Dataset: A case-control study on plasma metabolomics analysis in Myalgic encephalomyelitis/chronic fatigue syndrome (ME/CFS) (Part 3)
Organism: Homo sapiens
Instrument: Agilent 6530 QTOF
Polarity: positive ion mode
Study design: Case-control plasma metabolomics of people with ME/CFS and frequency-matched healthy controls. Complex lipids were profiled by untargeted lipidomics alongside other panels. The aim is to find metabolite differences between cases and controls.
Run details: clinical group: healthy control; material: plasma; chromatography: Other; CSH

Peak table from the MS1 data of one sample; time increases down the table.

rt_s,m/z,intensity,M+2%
315,303.309,4.1e3,-
315,1098.849,3.5e3,-
315,924.484,3.4e3,-
315,381.287,3.0e3,-
315,242.224,2.9e3,-
315,518.885,2.6e3,-
315,969.409,2.4e3,-
316,1556.156,1.0e4,49
316,1580.157,9.8e3,58
316,909.452,6.0e3,62
316,795.591,4.5e3,-
316,912.455,3.5e3,-
316,368.422,2.5e3,-
316,552.431,7.2e3,-
316,610.575,3.0e3,-
316,199.173,2.9e3,-
316,833.595,2.5e3,-
317,228.107,4.3e3,-
317,775.564,7.7e3,-
317,799.590,3.6e3,-
318,228.208,7.6e3,-
318,205.189,4.9e3,-
318,136.066,3.8e3,-
318,267.252,4.4e3,-
318,544.922,2.9e3,-
318,848.549,2.9e3,-
318,1527.143,2.5e3,-
318,854.631,2.4e3,-
319,214.193,8.5e3,-
319,822.596,8.4e3,-
319,197.176,6.2e3,-
319,791.574,3.5e3,-
319,440.219,3.1e3,-
319,720.593,3.0e3,-
319,1271.401,2.8e3,-
319,590.595,2.5e3,-
319,748.035,2.5e3,-
319,151.099,2.5e3,-
319,718.576,6.5e3,-
319,764.565,5.1e3,-
319,1272.396,4.1e3,-
319,200.072,3.2e3,-
319,426.199,3.0e3,-
319,868.649,2.7e3,-
320,453.226,4.2e3,-
320,656.523,3.5e3,42
320,893.451,2.6e3,-
320,874.550,2.6e3,-
320,240.228,7.2e3,-
320,200.075,4.2e3,-
320,219.205,3.2e3,-
321,790.570,5.8e3,-
321,255.235,5.0e3,-
321,826.638,4.8e3,-
321,138.126,4.1e3,-
321,1270.399,3.6e3,-
321,303.304,3.5e3,-
321,1274.393,3.1e3,-
321,827.652,2.5e3,-
321,775.585,5.8e3,-
321,218.122,2.9e3,-
321,800.617,2.7e3,-
321,512.499,2.5e3,-
321,740.610,2.4e3,-
322,267.255,4.3e3,-
322,592.949,3.6e3,-
322,520.436,3.6e3,-
322,897.449,2.5e3,-
322,195.123,7.4e3,-
322,338.092,2.8e3,-
322,778.590,2.5e3,-
323,367.266,8.1e3,-
323,605.548,5.3e3,-
323,1552.164,4.2e3,-
323,1562.178,4.1e3,67
323,542.538,3.1e3,-
323,831.638,3.0e3,-
323,830.632,2.8e3,-
323,890.538,2.7e3,-
323,1537.177,3.3e3,-
323,350.251,2.4e3,-
324,228.103,4.1e3,-
324,817.590,3.8e3,-
324,1589.202,3.8e3,-
324,1536.153,3.8e3,-
324,258.099,3.3e3,-
324,302.146,2.8e3,-
324,1557.150,2.4e3,-
324,1602.176,6.8e3,94
324,1576.165,3.8e3,-
324,1647.192,3.4e3,-
324,1336.413,3.4e3,80
324,548.930,3.4e3,-
324,166.099,3.2e3,-
324,1540.162,3.1e3,-
325,892.650,7.6e3,-
325,914.538,6.9e3,62
325,1558.127,3.9e3,89
325,230.141,3.6e3,-
325,1593.162,3.3e3,-
